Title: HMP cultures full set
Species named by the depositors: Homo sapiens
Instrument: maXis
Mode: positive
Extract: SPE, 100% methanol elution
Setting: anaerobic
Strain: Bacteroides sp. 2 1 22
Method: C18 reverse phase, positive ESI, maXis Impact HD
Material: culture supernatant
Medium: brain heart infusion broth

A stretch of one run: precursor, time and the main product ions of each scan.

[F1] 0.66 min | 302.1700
[75.0551, 31]
[84.0428, 25]
[86.0589, 133]
[86.0948, 303]
[130.0488, 33]
[132.0638, 999]
[133.0677, 59]
[143.1159, 590]
[144.1198, 65]
[145.0592, 30]
[171.1099, 102]
[187.1076, 38]
[189.1215, 28]

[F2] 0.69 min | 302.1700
[86.0585, 147]
[86.0946, 290]
[132.0638, 999]
[133.0663, 81]
[143.1159, 499]
[144.1190, 53]
[171.1120, 120]

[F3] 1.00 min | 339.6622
[84.0411, 37]
[84.0796, 36]
[86.0581, 361]
[102.0535, 31]
[103.0502, 47]
[110.0272, 38]
[110.0707, 34]
[115.0823, 30]
[116.0696, 176]
[119.0506, 30]
[120.0784, 999]
[121.0831, 139]
[129.1012, 102]
[130.0612, 61]
[130.0974, 45]
[141.0636, 55]
[143.0783, 128]
[155.0823, 41]
[157.0914, 45]
[158.0916, 61]
[159.0776, 52]
[171.0732, 76]
[175.1180, 168]
[177.1008, 700]
[178.1039, 44]
[182.0772, 59]
[205.0958, 85]
[227.0988, 33]
[229.1517, 91]
[238.1172, 84]
[239.1373, 38]
[267.1326, 41]
[284.1368, 52]
[304.1580, 53]
[309.1453, 55]
[326.1696, 41]

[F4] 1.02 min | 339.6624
[84.0431, 58]
[86.0580, 275]
[86.0960, 48]
[96.0414, 25]
[103.0521, 46]
[110.0689, 39]
[112.0861, 37]
[113.0646, 28]
[116.0696, 34]
[120.0784, 999]
[121.0801, 104]
[130.0486, 31]
[134.0659, 38]
[137.0735, 27]
[141.0627, 54]
[143.0794, 104]
[155.0784, 36]
[157.0942, 36]
[158.0928, 54]
[159.0719, 98]
[171.0736, 39]
[175.1181, 90]
[177.1010, 615]
[178.1035, 47]
[182.0787, 53]
[205.0973, 74]
[206.1032, 34]
[227.1024, 26]
[229.1512, 79]
[238.1189, 144]
[239.0987, 60]
[269.1287, 29]
[272.1200, 28]
[304.1633, 37]
[309.1520, 27]
[338.1281, 34]

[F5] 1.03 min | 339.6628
[86.0581, 335]
[102.0550, 41]
[103.0504, 30]
[114.0529, 25]
[115.0856, 23]
[116.0686, 45]
[120.0790, 999]
[121.0815, 55]
[130.0643, 25]
[132.0643, 39]
[134.0665, 27]
[136.0711, 27]
[141.0646, 33]
[141.1021, 31]
[143.0801, 89]
[154.0570, 42]
[155.0763, 26]
[158.0884, 43]
[159.0717, 27]
[169.0967, 34]
[171.0739, 41]
[171.1087, 73]
[173.0542, 31]
[175.1196, 134]
[177.1008, 410]
[179.1050, 25]
[182.0769, 69]
[205.0928, 43]
[229.1481, 37]
[238.1206, 195]
[239.1010, 36]
[270.1381, 35]
[287.1360, 26]
[300.1095, 37]
[319.1620, 30]
[327.1480, 24]

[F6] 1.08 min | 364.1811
[84.0784, 168]
[86.0612, 98]
[86.0939, 92]
[110.0694, 506]
[111.0722, 100]
[113.0875, 113]
[115.0846, 76]
[116.0691, 166]
[125.0698, 74]
[127.0824, 86]
[142.0918, 145]
[155.0781, 145]
[156.0951, 115]
[169.1074, 147]
[171.0742, 111]
[178.1299, 407]
[186.1344, 72]
[187.0669, 90]
[189.0868, 80]
[197.1128, 110]
[199.1016, 82]
[203.0996, 242]
[206.1306, 86]
[214.0963, 76]
[214.1289, 248]
[220.0802, 98]
[223.1541, 878]
[224.1550, 152]
[229.1583, 100]
[231.0955, 321]
[247.1094, 469]
[251.1497, 999]
[252.1547, 113]
[273.1434, 88]
[311.1829, 74]
[362.1637, 86]

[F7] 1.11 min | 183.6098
[86.0915, 126]
[90.9464, 172]
[95.0559, 92]
[100.9430, 74]
[106.9391, 60]
[107.9514, 66]
[110.0702, 999]
[111.0665, 92]
[112.9567, 60]
[113.9621, 120]
[136.0271, 112]
[136.0655, 77]
[138.0831, 80]
[141.9578, 163]
[148.9743, 43]
[157.9665, 69]
[159.9709, 318]
[164.1114, 86]
[177.9719, 54]
[178.1330, 349]
[181.0995, 66]

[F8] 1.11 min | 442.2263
[84.0771, 342]
[86.0590, 674]
[86.0948, 695]
[112.0862, 197]
[130.0505, 187]
[130.0929, 277]
[143.0787, 135]
[155.0781, 277]
[171.0760, 470]
[188.0629, 142]
[209.1200, 149]
[212.1043, 200]
[213.0914, 149]
[213.1232, 999]
[221.1503, 128]
[230.1110, 429]
[232.1194, 152]
[244.1597, 169]
[248.1275, 128]
[272.0911, 145]
[299.6794, 135]
[303.1722, 152]
[310.1437, 159]
[315.2021, 131]
[353.1638, 131]
[356.1952, 138]
[370.2124, 180]
[377.1524, 156]
[384.6876, 142]
[398.6858, 373]
[399.1853, 183]
[416.2281, 688]
[417.2255, 259]
[421.1390, 135]
[440.2280, 187]
[442.2322, 346]

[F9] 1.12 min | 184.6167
[84.0787, 96]
[86.0953, 333]
[93.0473, 103]
[95.0584, 156]
[97.0827, 81]
[108.9933, 85]
[110.0704, 999]
[116.0727, 85]
[126.0383, 96]
[145.9289, 74]
[154.0572, 96]
[157.1319, 85]
[159.0068, 103]
[160.9706, 60]
[161.0957, 67]
[168.1029, 78]
[181.1082, 124]

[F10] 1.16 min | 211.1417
[82.9785, 75]
[84.0412, 118]
[86.0970, 103]
[98.0587, 91]
[112.0818, 99]
[113.0741, 91]
[114.1261, 122]
[119.0669, 71]
[130.9588, 75]
[134.9349, 71]
[138.1239, 146]
[141.1010, 47]
[149.0352, 71]
[154.0725, 87]
[157.1059, 221]
[166.0317, 71]
[168.9216, 95]
[169.0740, 67]
[169.9914, 83]
[174.1038, 111]
[183.1483, 71]
[198.0137, 170]
[200.1076, 87]
[205.0350, 71]
[209.0837, 126]
[211.1434, 999]

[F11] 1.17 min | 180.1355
[84.0791, 999]
[85.0819, 58]
[97.0589, 58]
[101.1072, 195]
[112.9459, 70]
[119.0164, 79]
[129.1003, 146]
[131.9748, 79]
[136.0965, 47]
[153.0882, 67]
[170.0705, 58]
[180.1378, 50]

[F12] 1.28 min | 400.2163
[83.0518, 59]
[84.0775, 59]
[104.0570, 65]
[115.0492, 83]
[116.0685, 116]
[120.9673, 71]
[123.0743, 65]
[127.0484, 199]
[129.0988, 175]
[133.0572, 69]
[140.0749, 98]
[150.0587, 118]
[166.0875, 57]
[169.0943, 61]
[172.0759, 246]
[173.0928, 71]
[183.0182, 57]
[195.0674, 61]
[197.0878, 69]
[212.0668, 69]
[229.1541, 999]
[230.1582, 248]
[231.0988, 106]
[251.1019, 65]
[259.0141, 75]
[264.0926, 100]
[272.1311, 67]
[285.1350, 87]
[303.1663, 92]
[303.1928, 87]
[316.1727, 90]
[349.1146, 61]
[349.1954, 61]
[381.2228, 77]
[382.1289, 96]
[400.2132, 69]

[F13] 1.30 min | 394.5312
[84.0418, 279]
[84.0771, 215]
[86.0579, 299]
[102.0526, 504]
[110.0704, 691]
[120.0787, 999]
[129.1008, 460]
[130.0486, 255]
[130.1058, 206]
[138.0654, 215]
[141.0663, 220]
[147.0801, 157]
[148.0644, 269]
[161.0914, 206]
[164.9795, 157]
[175.1108, 157]
[177.1023, 269]
[178.0725, 166]
[187.1108, 240]
[194.0890, 176]
[197.0753, 171]
[199.0287, 157]
[213.1143, 162]
[217.0777, 166]
[219.1474, 431]
[223.1514, 353]
[230.1083, 206]
[235.0850, 171]
[241.1615, 157]
[247.1178, 211]
[247.1441, 387]
[249.1714, 186]
[251.1432, 201]
[295.1122, 201]
[343.1475, 191]
[376.1871, 196]

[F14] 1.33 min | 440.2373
[86.0586, 190]
[86.0932, 295]
[95.0676, 63]
[115.0637, 69]
[120.0788, 113]
[127.0849, 650]
[130.0438, 89]
[138.0677, 65]
[143.0793, 256]
[155.0799, 999]
[156.0853, 93]
[158.0896, 117]
[171.0772, 97]
[171.1287, 69]
[175.1136, 77]
[183.1443, 105]
[187.1039, 107]
[212.1011, 125]
[213.1151, 262]
[214.1253, 107]
[235.1061, 218]
[244.1263, 541]
[255.1428, 210]
[268.1604, 143]
[278.1480, 169]
[281.1357, 75]
[325.1865, 67]
[347.1936, 73]
[399.1944, 71]
[411.7227, 228]
[412.2201, 127]
[425.2139, 103]
[431.7251, 127]
[432.2083, 87]
[438.2542, 97]
[440.2395, 516]

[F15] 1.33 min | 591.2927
[84.0821, 66]
[86.0555, 76]
[86.0973, 101]
[102.0468, 83]
[110.0699, 365]
[112.0054, 64]
[118.0845, 71]
[138.0661, 69]
[157.0967, 121]
[178.1306, 119]
[179.1375, 78]
[185.0848, 96]
[203.1040, 79]
[223.1550, 342]
[225.1139, 81]
[233.1330, 69]
[240.1413, 99]
[251.1501, 251]
[332.1407, 649]
[361.1917, 116]
[373.1635, 69]
[383.1984, 68]
[389.6833, 73]
[411.7427, 78]
[424.7189, 89]
[425.7262, 92]
[460.7585, 96]
[474.2515, 76]
[517.7698, 73]
[518.2491, 74]
[546.7725, 68]
[582.2778, 71]
[582.7826, 117]
[588.3018, 76]
[589.7817, 64]
[591.2928, 999]

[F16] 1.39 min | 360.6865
[83.0556, 88]
[84.0434, 320]
[84.0785, 113]
[86.0583, 190]
[86.0939, 157]
[96.0391, 88]
[102.0558, 185]
[110.0704, 999]
[116.0688, 958]
[117.0668, 130]
[120.0823, 135]
[122.0620, 86]
[127.0853, 144]
[129.1000, 466]
[130.0639, 124]
[166.0593, 235]
[176.1203, 160]
[179.1566, 97]
[195.1591, 135]
[215.0552, 110]
[226.1105, 88]
[228.0879, 88]
[230.1598, 146]
[236.1662, 91]
[253.1295, 177]
[261.1425, 86]
[289.1551, 571]
[292.0924, 86]
[303.1502, 166]
[312.1388, 97]
[315.0876, 88]
[327.0291, 86]
[333.0488, 163]
[336.1186, 141]
[351.6783, 130]
[360.6867, 902]

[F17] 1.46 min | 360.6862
[84.0420, 219]
[84.0788, 168]
[85.0863, 47]
[86.0931, 119]
[93.0425, 55]
[110.0698, 557]
[111.0724, 65]
[116.0680, 999]
[125.0777, 38]
[125.1032, 39]
[129.0998, 334]
[139.0850, 51]
[156.1030, 42]
[159.0916, 62]
[164.0725, 35]
[176.1162, 123]
[181.0634, 60]
[213.1206, 47]
[226.1187, 56]
[234.1246, 56]
[235.1225, 62]
[236.1030, 37]
[237.1057, 42]
[239.1491, 52]
[251.1485, 55]
[253.1304, 137]
[260.1648, 45]
[289.1536, 330]
[303.1517, 93]
[312.1655, 37]
[315.1423, 40]
[332.1210, 54]
[335.0881, 55]
[337.1438, 52]
[355.1638, 43]
[360.6860, 549]

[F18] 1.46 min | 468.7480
[91.0594, 184]
[107.0495, 220]
[127.0859, 789]
[129.0995, 287]
[130.1054, 205]
[155.0836, 205]
[169.0964, 425]
[173.0960, 246]
[182.1413, 159]
[187.1045, 271]
[197.1017, 179]
[197.1265, 169]
[203.1029, 999]
[204.1098, 246]
[205.0944, 323]
[211.1079, 190]
[215.1380, 236]
[228.0992, 261]
[233.0924, 169]
[242.1105, 225]
[260.1208, 686]
[261.1190, 190]
[295.0654, 164]
[335.7370, 169]
[339.2062, 318]
[361.1992, 169]
[361.7034, 205]
[367.7327, 190]
[398.0790, 169]
[402.2203, 256]
[431.1917, 174]
[438.2680, 174]
[443.1640, 179]
[453.2571, 405]
[466.2159, 282]
[467.2107, 405]

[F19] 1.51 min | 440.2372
[86.0602, 247]
[86.0948, 231]
[127.0850, 827]
[128.0891, 62]
[136.0744, 43]
[140.0794, 52]
[143.0791, 141]
[152.0726, 41]
[155.0798, 999]
[158.0931, 49]
[171.0751, 81]
[183.1475, 147]
[212.1035, 73]
[212.1446, 49]
[213.1198, 137]
[226.1512, 44]
[240.1710, 225]
[241.1644, 45]
[244.1216, 48]
[255.1444, 100]
[256.1295, 48]
[268.1660, 81]
[269.1667, 50]
[272.1648, 43]
[278.1452, 165]
[284.1247, 58]
[312.1673, 81]
[325.1833, 181]
[329.1937, 54]
[341.1428, 44]
[361.0497, 47]
[411.7255, 271]
[412.2288, 97]
[425.2245, 91]
[431.7267, 122]
[440.2368, 276]

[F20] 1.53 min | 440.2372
[86.0586, 246]
[86.0941, 204]
[87.0982, 47]
[127.0853, 829]
[128.0884, 130]
[143.0789, 325]
[155.0800, 999]
[156.0849, 113]
[171.0768, 154]
[183.1504, 98]
[211.1430, 42]
[212.1042, 58]
[212.1360, 69]
[213.1223, 194]
[222.1603, 70]
[228.1272, 40]
[230.1110, 42]
[240.1711, 207]
[244.1254, 86]
[250.1545, 78]
[255.1551, 97]
[268.1629, 175]
[278.1461, 101]
[284.1167, 46]
[297.1905, 78]
[312.1701, 49]
[325.1884, 233]
[333.0597, 44]
[373.0551, 48]
[381.1851, 38]
[382.2156, 43]
[411.7272, 291]
[412.2232, 54]
[425.2115, 87]
[431.7190, 72]
[440.2370, 207]

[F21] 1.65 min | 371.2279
[84.0420, 63]
[84.0789, 637]
[86.0946, 111]
[111.0932, 47]
[112.0880, 59]
[120.0804, 99]
[127.0834, 85]
[129.0997, 917]
[130.0990, 90]
[136.0055, 57]
[147.1096, 47]
[155.0787, 238]
[169.1306, 75]
[181.0614, 54]
[195.1188, 61]
[214.1069, 52]
[215.1366, 96]
[216.1451, 56]
[222.1209, 75]
[223.0997, 68]
[224.1157, 52]
[226.1552, 94]
[240.1327, 543]
[241.1372, 70]
[243.9077, 73]
[253.1533, 82]
[254.1498, 141]
[256.1435, 115]
[258.1443, 94]
[259.1221, 50]
[259.1542, 52]
[270.1789, 52]
[272.1560, 63]
[282.1619, 52]
[354.2174, 75]
[371.2229, 999]

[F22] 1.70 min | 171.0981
[84.9566, 161]
[132.0003, 61]
[155.0695, 78]
[171.0966, 999]

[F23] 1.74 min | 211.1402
[86.0813, 50]
[114.0902, 68]
[117.0708, 65]
[120.0779, 371]
[121.0840, 81]
[127.0886, 102]
[138.1288, 120]
[153.0472, 37]
[153.0643, 52]
[154.0554, 50]
[154.0742, 81]
[163.0502, 71]
[167.0704, 86]
[168.0767, 105]
[175.1159, 47]
[211.1423, 999]

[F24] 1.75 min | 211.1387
[84.0787, 60]
[84.9593, 84]
[98.0541, 50]
[103.0516, 63]
[110.9744, 55]
[112.0839, 53]
[114.0937, 89]
[116.0646, 110]
[117.0680, 60]
[120.0788, 216]
[125.0707, 108]
[126.0426, 55]
[138.1276, 100]
[144.0685, 60]
[154.0640, 53]
[156.0320, 58]
[158.0917, 82]
[162.0049, 55]
[168.0744, 76]
[170.0604, 53]
[177.0520, 74]
[179.0778, 71]
[183.1503, 137]
[192.1045, 66]
[195.1485, 58]
[211.1410, 999]

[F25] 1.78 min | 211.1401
[84.0774, 106]
[86.0952, 134]
[86.9537, 83]
[95.0523, 138]
[98.0581, 110]
[102.0356, 98]
[103.0543, 98]
[109.0753, 63]
[110.0949, 90]
[111.0659, 87]
[116.0674, 130]
[120.0770, 110]
[122.0699, 83]
[129.0960, 165]
[130.0577, 51]
[139.1301, 87]
[147.9823, 71]
[149.0701, 94]
[153.0550, 75]
[155.1156, 94]
[158.0913, 157]
[159.0373, 75]
[183.1487, 79]
[185.1072, 87]
[185.1451, 110]
[211.1425, 999]

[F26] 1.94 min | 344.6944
[84.0416, 131]
[84.0793, 628]
[86.0579, 62]
[86.0937, 386]
[110.0696, 452]
[115.0474, 57]
[116.0690, 999]
[120.0634, 123]
[123.0519, 104]
[129.1023, 128]
[131.0884, 57]
[138.0927, 57]
[155.0881, 151]
[156.1016, 72]
[173.9963, 69]
[183.1140, 77]
[197.1206, 74]
[199.1076, 158]
[199.1799, 242]
[201.1243, 457]
[202.1220, 91]
[213.1207, 270]
[215.1443, 109]
[217.1242, 180]
[227.1829, 114]
[228.1786, 69]
[229.1152, 141]
[231.0918, 144]
[233.1471, 107]
[249.0948, 67]
[251.0450, 84]
[266.1249, 314]
[300.1594, 59]
[305.1045, 91]
[328.2256, 67]
[336.1873, 89]

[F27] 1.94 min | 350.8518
[84.0452, 198]
[85.0462, 158]
[86.0930, 554]
[101.0681, 208]
[110.0682, 999]
[113.0653, 208]
[116.0678, 272]
[120.0794, 218]
[136.0741, 203]
[138.0495, 307]
[143.1149, 346]
[155.0935, 252]
[156.0780, 153]
[166.0578, 153]
[179.0388, 158]
[183.1443, 168]
[207.1301, 237]
[213.1216, 228]
[237.1253, 549]
[253.1494, 302]
[259.0823, 153]
[259.1364, 252]
[260.1281, 188]
[266.1218, 361]
[272.1126, 158]
[301.1484, 158]
[305.0998, 821]
[306.1026, 178]
[313.1554, 193]
[314.8374, 143]
[315.1537, 252]
[323.1148, 158]
[329.0959, 213]
[341.1310, 143]
[347.1043, 232]
[349.1299, 173]

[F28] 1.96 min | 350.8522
[84.9571, 201]
[86.0943, 339]
[101.0688, 104]
[102.0520, 114]
[110.0687, 999]
[111.0750, 97]
[115.0930, 97]
[116.0668, 255]
[120.0820, 191]
[136.9916, 114]
[137.0654, 127]
[143.1160, 359]
[155.0935, 285]
[157.0937, 238]
[165.0201, 127]
[166.0819, 101]
[171.0713, 148]
[176.0692, 124]
[182.0782, 137]
[183.1063, 101]
[185.0930, 315]
[194.0813, 174]
[203.1040, 127]
[213.1361, 107]
[223.0862, 124]
[237.1196, 104]
[250.1370, 107]
[253.1127, 261]
[259.0854, 121]
[266.1201, 221]
[287.0822, 111]
[298.8498, 111]
[305.0991, 557]
[315.1496, 151]
[334.1534, 111]
[349.1087, 158]

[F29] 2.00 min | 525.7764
[86.0560, 119]
[86.0937, 148]
[110.0710, 407]
[116.0671, 221]
[120.0816, 168]
[130.0621, 215]
[138.0609, 136]
[155.0905, 299]
[159.0849, 142]
[183.1469, 215]
[213.1222, 999]
[218.0824, 116]
[221.1057, 113]
[228.1024, 102]
[230.1141, 261]
[239.0385, 110]
[240.1732, 105]
[263.1380, 587]
[264.1390, 212]
[266.1180, 261]
[286.1158, 139]
[315.1544, 142]
[318.1314, 250]
[319.1332, 165]
[325.1476, 128]
[326.1544, 107]
[343.1944, 180]
[363.1756, 241]
[363.6985, 154]
[391.1614, 131]
[405.7135, 151]
[406.1310, 105]
[406.2310, 174]
[419.7132, 183]
[420.2265, 107]
[500.2417, 125]

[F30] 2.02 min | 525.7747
[84.0430, 204]
[110.0695, 508]
[116.0699, 279]
[120.0765, 108]
[127.0827, 79]
[129.0982, 100]
[130.0608, 202]
[131.0669, 73]
[136.0697, 75]
[138.0623, 82]
[140.0945, 71]
[148.0600, 108]
[155.0887, 110]
[171.1075, 73]
[181.0939, 112]
[213.1216, 999]
[235.1154, 133]
[246.1227, 94]
[263.1390, 479]
[264.1302, 84]
[266.1227, 110]
[294.1117, 86]
[315.1533, 79]
[341.2258, 155]
[363.1722, 102]
[363.1962, 94]
[376.6765, 84]
[405.7138, 185]
[415.2002, 92]
[419.7222, 214]
[420.2197, 77]
[438.2164, 79]
[458.1512, 80]
[482.2333, 82]
[500.2383, 77]
[525.7768, 90]

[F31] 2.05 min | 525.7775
[102.0611, 77]
[110.0680, 85]
[116.0680, 173]
[120.0802, 326]
[127.0849, 71]
[148.0577, 123]
[155.0900, 229]
[166.0536, 60]
[169.1322, 61]
[171.1057, 88]
[176.0784, 71]
[183.1507, 90]
[207.1179, 57]
[208.1083, 65]
[213.1219, 999]
[214.1216, 96]
[227.1450, 65]
[235.1173, 183]
[247.1081, 77]
[250.1273, 61]
[255.1489, 88]
[263.1370, 438]
[266.1230, 194]
[315.1546, 66]
[343.1888, 58]
[363.1743, 134]
[396.1612, 57]
[405.7245, 76]
[406.2231, 132]
[409.6629, 88]
[419.7177, 340]
[420.2131, 252]
[438.2048, 80]
[479.1893, 61]
[496.7011, 80]
[525.7766, 132]

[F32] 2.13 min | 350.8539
[83.0596, 62]
[84.0435, 352]
[86.0948, 548]
[101.0699, 450]
[102.0734, 63]
[110.0694, 999]
[111.0684, 81]
[113.0677, 60]
[116.0684, 428]
[120.0548, 69]
[148.0456, 69]
[155.0898, 434]
[171.1129, 81]
[173.1248, 101]
[176.0806, 91]
[181.0918, 78]
[182.0715, 58]
[183.1461, 208]
[191.0822, 129]
[202.1087, 92]
[205.1094, 61]
[207.1258, 128]
[213.1228, 526]
[237.1310, 63]
[249.0943, 171]
[251.1280, 60]
[259.1350, 222]
[266.1230, 362]
[270.8165, 108]
[301.1534, 66]
[306.1391, 61]
[315.1488, 424]
[318.1628, 72]
[319.1835, 66]
[345.1646, 62]
[349.1819, 80]

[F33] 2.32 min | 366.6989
[84.0423, 196]
[84.0792, 469]
[86.0948, 250]
[102.0536, 124]
[110.0695, 47]
[116.0689, 999]
[117.0721, 67]
[120.0794, 73]
[127.0833, 32]
[129.1006, 373]
[130.0477, 35]
[136.0733, 161]
[169.1330, 118]
[170.1367, 23]
[176.1110, 25]
[181.1291, 35]
[183.1113, 38]
[185.1331, 30]
[195.1134, 32]
[197.1264, 86]
[202.1233, 29]
[213.1217, 24]
[217.0806, 31]
[222.1293, 24]
[227.0990, 108]
[228.1055, 24]
[242.1796, 26]
[247.1424, 27]
[264.1649, 37]
[274.1541, 41]
[276.2156, 32]
[292.1632, 53]
[326.1709, 192]
[327.1707, 25]
[346.6888, 26]
[360.1855, 35]

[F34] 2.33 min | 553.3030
[84.0805, 45]
[86.0584, 128]
[86.0939, 167]
[120.0786, 35]
[127.0839, 95]
[136.0751, 39]
[143.0802, 163]
[155.0808, 122]
[171.0750, 220]
[175.1179, 35]
[181.0954, 28]
[183.1490, 62]
[189.0847, 34]
[199.1451, 33]
[211.1445, 29]
[212.0981, 25]
[212.1404, 29]
[213.1247, 42]
[227.1365, 48]
[240.1692, 33]
[255.1449, 77]
[284.1216, 43]
[353.2211, 42]
[381.2128, 48]
[411.7249, 102]
[412.2276, 50]
[425.2132, 71]
[440.2328, 50]
[440.7375, 32]
[442.2361, 63]
[496.7600, 813]
[497.2623, 406]
[497.7621, 135]
[538.2598, 38]
[550.2598, 33]
[553.3026, 999]

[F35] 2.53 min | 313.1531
[84.0426, 24]
[86.0936, 30]
[103.0514, 28]
[120.0791, 999]
[121.0819, 89]
[130.0632, 91]
[132.0784, 31]
[146.0586, 42]
[166.0845, 103]
[188.0681, 131]
[205.0865, 27]
[270.1207, 85]
[313.1540, 53]

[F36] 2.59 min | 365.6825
[84.0425, 96]
[84.0789, 89]
[86.0960, 60]
[94.0617, 22]
[104.0512, 67]
[110.0704, 40]
[116.0700, 27]
[120.0790, 213]
[122.0557, 41]
[129.1017, 80]
[130.0840, 135]
[139.0850, 36]
[147.1111, 181]
[151.0857, 25]
[167.0796, 999]
[168.0903, 94]
[173.1271, 29]
[178.0923, 21]
[215.0840, 156]
[217.1310, 221]
[226.1581, 50]
[229.1545, 118]
[230.1591, 29]
[235.1096, 35]
[238.1319, 22]
[243.0808, 49]
[244.1636, 945]
[245.1377, 120]
[340.1339, 37]

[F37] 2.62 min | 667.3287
[84.0413, 49]
[84.0792, 66]
[86.0952, 70]
[102.0528, 116]
[116.0689, 999]
[117.0724, 50]
[120.0796, 80]
[129.1003, 265]
[136.0748, 112]
[167.0803, 250]
[169.1319, 145]
[185.0914, 267]
[197.1286, 95]
[217.1327, 340]
[218.1336, 53]
[226.1533, 301]
[227.1011, 465]
[228.1064, 58]
[233.0945, 428]
[234.0966, 76]
[245.1239, 294]
[247.1441, 57]
[261.0889, 203]
[320.1606, 55]
[326.1710, 74]
[340.1277, 51]
[371.2061, 65]
[376.2183, 60]
[389.2185, 130]
[441.2313, 58]
[479.7540, 251]
[480.2572, 166]
[487.1987, 49]
[537.2864, 608]
[537.7881, 411]
[538.2887, 159]

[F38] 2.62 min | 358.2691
[86.0949, 999]
[87.0978, 32]
[120.0793, 26]
[132.0998, 38]
[141.1000, 36]
[152.0816, 24]
[153.1003, 60]
[155.1058, 64]
[169.1021, 32]
[180.0735, 27]
[181.0958, 31]
[197.1018, 31]
[199.1793, 652]
[200.1819, 59]
[213.1237, 21]
[217.1301, 29]
[227.1731, 381]
[228.1770, 63]
[229.1511, 153]
[240.1432, 63]
[245.1304, 26]
[245.1847, 247]
[246.1877, 29]
[358.2702, 23]

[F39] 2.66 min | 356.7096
[78.0670, 43]
[86.0947, 988]
[110.0691, 41]
[116.0662, 61]
[120.0798, 103]
[125.1061, 45]
[132.1000, 67]
[136.0750, 121]
[141.1000, 58]
[144.0995, 127]
[153.1004, 88]
[155.1035, 103]
[169.1048, 37]
[170.0539, 32]
[171.1858, 40]
[173.1263, 40]
[180.0822, 36]
[183.1242, 66]
[185.1453, 31]
[195.0405, 48]
[199.1796, 999]
[200.1800, 77]
[201.1067, 44]
[201.1845, 32]
[212.1497, 32]
[227.1133, 37]
[227.1740, 529]
[228.1800, 45]
[229.1530, 482]
[230.1539, 50]
[240.1441, 98]
[241.1499, 41]
[245.1851, 253]
[246.1865, 40]
[337.1937, 41]
[340.1257, 52]

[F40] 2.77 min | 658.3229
[86.0945, 83]
[110.0702, 34]
[116.0690, 338]
[120.0798, 78]
[121.0819, 34]
[127.0858, 54]
[129.1010, 55]
[136.0736, 69]
[166.0843, 38]
[167.0795, 47]
[169.1321, 52]
[171.1474, 95]
[187.1062, 32]
[195.1108, 46]
[197.1272, 72]
[199.1058, 29]
[199.1426, 132]
[213.1215, 80]
[215.1330, 38]
[217.1298, 52]
[226.1525, 78]
[227.1034, 160]
[229.1523, 110]
[259.1815, 48]
[263.1372, 254]
[264.1340, 38]
[302.1559, 35]
[360.1908, 999]
[361.1946, 237]
[395.2607, 30]
[415.2320, 99]
[459.2573, 73]
[460.2614, 36]
[479.7565, 37]
[585.3406, 36]
[655.3441, 35]
